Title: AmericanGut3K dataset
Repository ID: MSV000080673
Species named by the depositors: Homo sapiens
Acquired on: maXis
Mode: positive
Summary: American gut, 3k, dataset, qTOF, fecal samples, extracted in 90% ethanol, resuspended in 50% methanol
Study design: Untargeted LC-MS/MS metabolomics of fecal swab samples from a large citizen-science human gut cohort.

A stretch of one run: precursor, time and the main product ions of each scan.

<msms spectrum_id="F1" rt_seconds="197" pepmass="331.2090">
<MZ>331.207 329.198 329.123 322.279 317.689 308.210 305.899 300.810 287.892 273.039 254.975 235.242 227.196 213.043 208.900 204.838 181.970 163.031 155.974 136.004</MZ>
<height>100 11 1 1 1 2 1 1 1 2 1 2 2 1 2 1 1 1 1 1</height>
</msms>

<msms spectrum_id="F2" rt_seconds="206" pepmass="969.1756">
<MZ>683.090 681.085 665.120 663.110 663.081 661.108 660.105 659.589 659.103 513.073 506.684 403.065 387.053 386.052 385.049 370.031 369.033 368.041 367.037 355.046 353.875 349.088 349.033 341.020 335.054 333.061 312.084 311.081</MZ>
<height>3 3 3 3 3 20 28 4 100 3 3 5 3 7 36 7 3 4 6 72 2 2 18 2 4 7 3 25</height>
</msms>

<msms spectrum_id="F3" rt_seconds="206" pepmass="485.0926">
<MZ>387.057 386.056 385.047 370.024 369.016 367.040 352.027 341.023 330.055 323.014 313.075 312.085 311.083 308.009 304.987 285.029 245.100 231.998 230.046 221.046 213.989 200.177 173.080 168.006 157.082 156.077 156.008 155.066</MZ>
<height>3 5 68 9 7 21 4 3 9 4 10 26 100 4 4 3 11 4 6 3 3 4 7 4 4 13 8 5</height>
</msms>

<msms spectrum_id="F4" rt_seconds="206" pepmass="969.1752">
<MZ>666.104 665.119 663.096 662.104 661.100 660.104 659.204 659.101 659.013 647.036 646.437 513.062 436.952 414.092 388.012 387.038 385.109 385.049 384.747 371.023 370.017 367.037 355.430 355.046 349.026 333.057 311.081 275.064</MZ>
<height>3 11 4 3 9 33 3 100 5 3 4 8 3 3 3 6 3 32 3 6 5 9 3 64 4 18 19 3</height>
</msms>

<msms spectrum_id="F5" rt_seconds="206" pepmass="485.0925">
<MZ>403.051 393.120 391.009 386.052 385.053 370.028 368.064 367.034 352.016 351.003 341.025 331.006 313.079 312.083 311.082 288.056 250.008 246.111 245.107 212.988 188.017 174.993 174.082 173.082 171.064 157.077 156.077 156.011</MZ>
<height>4 5 4 14 44 5 7 13 4 5 7 4 12 24 100 4 6 4 6 5 5 4 4 4 5 5 18 22</height>
</msms>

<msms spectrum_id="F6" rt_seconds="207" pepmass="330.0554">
<MZ>330.055 325.070 320.128 312.014 311.082 305.194 303.037 291.086 286.108 262.038 248.994 246.979 245.087 230.044 225.957 215.089 214.082 213.981 212.029 211.039 195.990 182.025 158.011 156.076 156.010 140.016 108.044 83.963</MZ>
<height>100 7 5 7 34 6 7 7 6 7 6 7 6 7 5 6 12 11 6 5 6 7 5 34 18 19 5 5</height>
</msms>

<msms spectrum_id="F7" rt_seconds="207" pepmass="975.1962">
<MZ>972.862 831.487 725.558 681.098 666.120 665.119 661.587 659.559 659.097 612.923 581.538 541.977 533.536 478.149 418.975 386.048 375.033 371.030 370.017 358.038 357.046 356.048 355.045 333.063 313.062 311.082 300.976 253.993</MZ>
<height>3 3 2 3 8 13 3 4 5 3 4 3 3 4 3 2 2 4 3 4 9 15 100 6 3 7 3 3</height>
</msms>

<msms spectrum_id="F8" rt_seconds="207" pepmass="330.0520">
<MZ>313.073 311.085 286.142 282.890 257.102 255.088 245.053 244.023 239.025 234.042 231.998 227.201 218.022 188.908 158.923 156.078 155.012 153.005</MZ>
<height>44 100 44 38 33 56 90 33 58 50 48 48 46 38 54 50 48 73</height>
</msms>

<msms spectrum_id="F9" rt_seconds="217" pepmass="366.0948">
<MZ>366.094 356.983 346.191 341.240 341.176 330.041 327.928 320.002 294.083 294.013 257.970 250.963 238.957 237.970 177.061 167.141 147.114</MZ>
<height>100 10 5 6 7 10 11 7 10 6 8 9 5 7 8 9 6</height>
</msms>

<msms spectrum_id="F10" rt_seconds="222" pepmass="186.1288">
<MZ>186.131 182.129 181.950 181.126 169.133 163.936 163.115 161.068 159.189 153.960 145.940 145.104 143.976 141.001 139.073 128.099 127.092 114.971 113.034 93.037 75.025</MZ>
<height>38 6 7 51 5 7 100 9 8 6 7 27 9 11 9 11 13 7 8 9 19</height>
</msms>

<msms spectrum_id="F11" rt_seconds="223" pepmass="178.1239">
<MZ>178.124 159.944 155.981 149.011 139.962 137.968 132.958 132.008 119.049 113.962 99.038 91.051</MZ>
<height>100 5 7 6 8 5 6 7 15 6 7 5</height>
</msms>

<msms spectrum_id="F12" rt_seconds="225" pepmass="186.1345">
<MZ>181.945 181.124 179.980 175.979 165.114 164.120 163.114 156.965 145.103 143.090 142.965 128.961 127.094 126.973 125.965 101.983 93.036 79.020 75.027</MZ>
<height>6 71 10 8 6 7 100 7 28 6 7 7 35 10 5 7 15 8 17</height>
</msms>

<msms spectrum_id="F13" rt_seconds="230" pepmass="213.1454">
<MZ>213.146 203.016 195.114 190.926 188.919 185.114 172.959 166.123 149.943 140.963 135.082 125.096</MZ>
<height>100 11 5 7 6 7 8 7 13 6 10 5</height>
</msms>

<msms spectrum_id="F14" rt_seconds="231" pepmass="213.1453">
<MZ>213.147 210.037 195.119 187.878 177.123 169.119 162.007 155.104 155.021 132.890 131.927</MZ>
<height>100 6 6 6 10 12 10 7 9 9 6</height>
</msms>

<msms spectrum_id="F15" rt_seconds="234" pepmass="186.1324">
<MZ>186.130 183.050 181.945 181.123 179.993 169.156 164.119 163.973 163.114 163.035 161.970 159.082 146.932 145.110 143.985 127.095 115.005 102.945 99.063 93.042 83.047 79.018 76.022 75.025</MZ>
<height>5 8 5 29 5 5 11 8 100 6 8 5 4 5 3 21 3 5 5 5 6 4 3 7</height>
</msms>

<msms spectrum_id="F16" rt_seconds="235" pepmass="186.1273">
<MZ>182.131 181.947 181.125 180.022 164.118 163.855 163.113 157.120 145.104 144.122 143.997 143.088 142.965 128.092 127.095 118.944 117.977 83.088 75.028</MZ>
<height>7 6 44 13 24 6 100 10 10 6 10 11 7 6 30 9 20 10 7</height>
</msms>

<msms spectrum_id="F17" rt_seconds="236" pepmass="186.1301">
<MZ>186.129 183.160 182.125 181.791 181.126 177.976 164.114 163.919 163.115 159.998 146.105 145.106 143.089 142.961 141.093 128.063 127.092 93.035 82.071</MZ>
<height>34 5 7 8 60 6 5 9 100 7 16 34 5 5 7 7 16 15 9</height>
</msms>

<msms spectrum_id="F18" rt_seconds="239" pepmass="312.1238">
<MZ>312.124 310.208 310.109 310.030 309.898 292.954 285.101 284.087 274.088 260.089 259.956 256.054 240.102 223.934 222.094 214.994 212.103 212.071 194.055 186.086 185.927 184.076 182.098 175.020 172.091 156.080 151.075 136.083</MZ>
<height>100 8 12 6 6 7 12 20 6 6 5 12 23 8 7 8 6 7 6 8 8 12 8 7 8 5 5 6</height>
</msms>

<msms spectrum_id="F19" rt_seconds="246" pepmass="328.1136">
<MZ>322.918 314.922 311.165 309.241 309.180 302.913 302.112 301.087 300.087 288.882 284.186 284.091 283.083 282.077 280.788 280.035 254.081 227.087 226.082 211.949 203.907 203.098 198.093 182.960 172.104 160.991 138.964 128.105</MZ>
<height>6 6 7 10 5 5 10 29 70 5 5 60 25 100 7 8 9 5 5 8 8 5 28 6 6 6 7 7</height>
</msms>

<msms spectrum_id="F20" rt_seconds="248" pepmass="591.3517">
<MZ>574.107 546.066 501.992 432.268 423.999 410.979 343.015 280.194 279.192 278.190 258.016 234.136 233.133 232.122 218.084 205.100 204.095 203.077 191.086 190.084 189.078 179.088 178.078 159.121 138.976 132.014 117.070 115.053</MZ>
<height>2 1 1 1 1 1 1 2 13 100 1 3 13 1 1 2 1 1 2 1 1 2 3 2 2 1 3 2</height>
</msms>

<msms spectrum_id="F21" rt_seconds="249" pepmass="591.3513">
<MZ>548.060 525.051 280.197 279.193 278.283 278.189 278.132 276.943 234.137 233.132 218.110 206.104 205.094 191.088 189.070 178.077 155.084 117.068 115.052 99.984</MZ>
<height>1 1 3 26 1 100 2 1 3 15 1 2 2 4 1 1 1 2 1 1</height>
</msms>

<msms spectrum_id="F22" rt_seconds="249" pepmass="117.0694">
<MZ>117.068 115.054 98.097 92.945</MZ>
<height>100 11 8 6</height>
</msms>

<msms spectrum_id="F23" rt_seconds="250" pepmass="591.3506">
<MZ>512.050 497.893 470.256 324.019 313.032 280.190 279.195 278.191 234.136 233.133 218.106 205.099 204.090 191.090 117.072 105.068 91.053</MZ>
<height>1 1 1 1 1 1 17 100 1 11 4 1 2 4 1 1 1</height>
</msms>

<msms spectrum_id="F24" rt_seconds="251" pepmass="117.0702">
<MZ>117.069 115.054</MZ>
<height>100 43</height>
</msms>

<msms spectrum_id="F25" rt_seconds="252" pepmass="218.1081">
<MZ>218.110 203.090 202.086 200.057 195.959 194.988 154.065 107.072</MZ>
<height>100 8 7 7 8 11 9 9</height>
</msms>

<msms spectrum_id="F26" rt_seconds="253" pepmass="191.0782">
<MZ>189.071 187.057 177.063 171.010 167.975 167.944 165.073 162.049 161.035 152.989 149.184 126.952 120.081 105.958</MZ>
<height>100 33 27 25 67 26 27 25 24 22 18 30 21 16</height>
</msms>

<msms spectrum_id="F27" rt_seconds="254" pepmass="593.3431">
<MZ>548.855 509.019 493.990 481.114 418.846 359.030 346.958 281.198 279.192 278.190 264.895 234.135 233.131 218.107 204.092 204.075 203.090 197.038 191.085 190.069 180.090 179.090 178.075 176.070 128.061 124.084 124.013 99.978</MZ>
<height>1 1 1 1 2 2 1 1 19 100 1 4 10 4 1 1 1 2 4 1 2 2 2 2 1 2 1 1</height>
</msms>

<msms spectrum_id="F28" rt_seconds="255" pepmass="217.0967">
<MZ>212.950 202.065</MZ>
<height>100 62</height>
</msms>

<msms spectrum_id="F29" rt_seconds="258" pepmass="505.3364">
<MZ>505.339 487.325 483.935 481.001 467.049 466.934 464.907 464.020 457.764 440.513 390.023 355.930 299.766 287.032 278.192 264.076 182.104</MZ>
<height>100 7 7 7 8 6 7 6 6 9 5 8 11 7 10 7 10</height>
</msms>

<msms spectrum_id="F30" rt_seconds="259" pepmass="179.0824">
<MZ>179.086 177.071 176.060 175.049 162.075 152.058 151.044 129.070 120.055 119.047 118.920 92.057 91.054</MZ>
<height>100 5 4 5 5 7 4 9 5 5 5 6 6</height>
</msms>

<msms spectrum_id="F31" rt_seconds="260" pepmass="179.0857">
<MZ>179.086 176.073 155.933 153.060 119.047 93.975 88.007</MZ>
<height>100 12 9 13 21 7 9</height>
</msms>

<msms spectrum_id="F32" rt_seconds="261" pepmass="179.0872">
<MZ>179.085 169.067 165.022 155.969 154.946 151.004 137.967 136.926 127.980 119.049 95.052 91.054</MZ>
<height>100 5 5 4 5 4 3 5 6 13 5 7</height>
</msms>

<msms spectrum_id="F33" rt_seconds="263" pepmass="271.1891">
<MZ>271.186 269.122 243.206 235.225 230.898 228.838 221.037 212.873 209.943 199.110 192.898 168.121 147.116 134.973 80.950</MZ>
<height>100 6 6 9 6 5 7 8 10 10 8 7 7 9 8</height>
</msms>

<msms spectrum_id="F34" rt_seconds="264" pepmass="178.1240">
<MZ>178.124 165.888 159.009 154.943 121.072 119.048</MZ>
<height>100 7 7 6 11 30</height>
</msms>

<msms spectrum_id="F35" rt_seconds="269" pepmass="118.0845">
<MZ>118.085 115.056 87.951</MZ>
<height>100 3 2</height>
</msms>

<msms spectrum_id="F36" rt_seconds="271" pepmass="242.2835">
<MZ>242.286 188.036 83.049</MZ>
<height>100 6 11</height>
</msms>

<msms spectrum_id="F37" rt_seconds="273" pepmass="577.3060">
<MZ>532.929 530.213 512.462 466.979 433.034 384.952 360.098 337.205 331.902 323.099 322.103 308.875 279.193 278.930 278.191 256.963 239.009 234.136 233.132 213.014 204.090 191.087 155.085 122.994 117.066 115.963 115.057 105.051</MZ>
<height>3 4 3 3 3 3 4 5 4 4 13 3 13 8 100 6 4 9 19 5 4 11 5 6 3 4 4 4</height>
</msms>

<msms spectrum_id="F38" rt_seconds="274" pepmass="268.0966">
<MZ>268.099 251.201 245.070 241.104 220.857 213.113 213.047 212.105 206.915 185.116 184.112 157.106 156.083 136.087 85.097</MZ>
<height>100 2 2 2 2 3 3 14 1 5 31 3 2 3 2</height>
</msms>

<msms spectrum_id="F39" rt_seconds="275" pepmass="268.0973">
<MZ>268.099 259.021 228.974 223.115 214.121 213.104 212.110 212.076 210.087 196.111 186.118 185.113 184.111 184.078 169.087 167.065 129.070 118.072 83.083</MZ>
<height>100 3 2 3 3 6 11 3 3 2 5 3 27 3 3 3 3 2 3</height>
</msms>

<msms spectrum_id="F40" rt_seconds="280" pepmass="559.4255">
<MZ>550.679 541.393 538.853 515.020 508.229 499.273 469.159 459.824 425.308 349.265 329.088 327.036 310.020 308.043 291.220 233.200 197.026 184.928 175.134 169.160 169.014 155.073 117.091 115.075</MZ>
<height>12 100 14 15 17 15 12 14 17 17 21 19 23 24 55 22 20 14 86 16 14 23 49 12</height>
</msms>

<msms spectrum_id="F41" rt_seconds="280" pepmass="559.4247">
<MZ>556.429 556.296 543.395 542.992 542.402 541.373 530.875 520.458 506.578 505.243 499.035 483.319 470.044 380.761 349.275 335.162 331.213 315.063 309.250 297.149 283.082 259.250 237.992 233.170 175.133 149.017 117.087 99.080</MZ>
<height>24 21 30 30 42 95 22 31 33 31 31 35 27 29 54 31 22 25 32 38 27 48 33 42 100 25 90 24</height>
</msms>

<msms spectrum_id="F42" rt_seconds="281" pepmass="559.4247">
<MZ>559.429 556.498 543.415 542.341 541.387 536.303 520.988 483.351 407.305 362.753 333.147 328.872 327.154 321.227 319.108 270.130 233.178 233.160 194.983 176.136 175.134 166.118 160.876 149.011 117.999 101.057</MZ>
<height>100 20 23 23 73 21 20 32 26 21 57 47 23 27 52 20 25 22 22 27 21 23 28 32 35 33</height>
</msms>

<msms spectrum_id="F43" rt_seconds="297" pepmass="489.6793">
<MZ>489.679 389.112 388.108 378.087 360.075 344.114 343.121 342.118 342.066 335.101 334.097 333.113 329.105 328.102 319.098 317.089 316.086 314.087 305.081 299.079 298.075 286.109 280.066 269.101 268.097 213.110 212.107 184.112</MZ>
<height>100 1 5 1 2 1 6 48 1 2 11 19 2 18 5 3 14 6 1 2 10 2 4 8 42 1 6 5</height>
</msms>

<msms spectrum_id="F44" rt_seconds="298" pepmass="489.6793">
<MZ>489.679 388.106 378.088 370.095 360.076 344.116 343.123 342.118 335.103 334.096 333.114 329.106 328.103 319.098 317.090 316.085 314.087 305.085 299.080 298.076 286.107 280.064 269.100 268.097 213.111 212.107 185.116 184.112</MZ>
<height>100 5 1 2 1 2 7 52 3 14 20 2 19 6 4 17 8 2 2 10 2 4 9 47 1 8 1 7</height>
</msms>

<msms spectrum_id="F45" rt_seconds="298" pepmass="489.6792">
<MZ>489.679 388.108 378.083 344.114 343.122 342.118 342.069 335.100 334.097 333.113 329.106 328.102 319.098 317.089 316.086 314.087 305.083 299.079 298.075 286.107 281.067 280.065 269.100 268.097 213.112 212.107 185.115 184.112</MZ>
<height>100 5 1 1 6 53 2 2 16 21 2 21 6 2 16 7 2 2 9 2 2 5 8 47 1 9 1 9</height>
</msms>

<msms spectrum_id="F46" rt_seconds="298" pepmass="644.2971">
<MZ>491.183 490.683 490.181 489.679 388.107 343.121 342.118 337.124 336.121 334.099 333.114 328.102 319.098 316.087 315.142 314.139 314.088 308.090 298.075 286.107 280.065 270.103 269.100 268.097 212.107 184.113</MZ>
<height>1 6 24 46 2 2 22 2 100 3 10 6 2 3 9 45 4 2 3 4 1 2 16 86 4 4</height>
</msms>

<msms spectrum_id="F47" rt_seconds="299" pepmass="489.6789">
<MZ>489.679 389.108 388.107 370.099 360.078 344.119 343.122 342.118 335.104 334.098 333.351 333.114 329.106 328.102 319.096 317.090 316.087 314.088 305.082 299.080 298.075 286.108 280.065 269.100 268.097 213.114 212.108 184.112</MZ>
<height>100 1 3 1 1 1 2 33 1 9 1 11 2 12 2 2 9 4 1 1 5 1 3 5 25 1 4 4</height>
</msms>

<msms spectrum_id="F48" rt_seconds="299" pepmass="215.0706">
<MZ>215.072 212.106 209.044 204.063 203.907 203.885 200.043 194.783 191.092 191.033 185.112 184.113 180.062 173.952 170.064 169.985 168.010 152.064 131.974 113.962 97.969 90.904 81.073</MZ>
<height>100 40 11 84 10 9 39 17 19 22 8 82 14 13 12 16 12 11 9 20 16 16 16</height>
</msms>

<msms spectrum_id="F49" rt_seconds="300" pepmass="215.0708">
<MZ>215.072 212.108 204.062 203.764 201.059 200.037 197.149 192.962 184.113 167.074 163.037 162.091 151.937 149.939 133.926 131.972 113.961 107.047 97.968</MZ>
<height>100 49 40 14 27 36 17 11 29 20 11 14 16 32 12 14 22 14 16</height>
</msms>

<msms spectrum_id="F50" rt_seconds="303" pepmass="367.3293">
<MZ>367.334 358.231 349.333 349.283 347.024 346.929 331.108 325.175 317.204 308.766 271.109 260.915 252.165 247.151 246.111 242.911 184.184 183.183 149.058 94.040 81.068</MZ>
<height>100 7 5 6 10 6 7 5 8 6 6 8 6 6 8 6 11 25 7 9 9</height>
</msms>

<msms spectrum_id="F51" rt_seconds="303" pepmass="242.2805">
<MZ>242.283 196.018 169.017 140.071 112.999 85.101</MZ>
<height>100 7 9 7 17 10</height>
</msms>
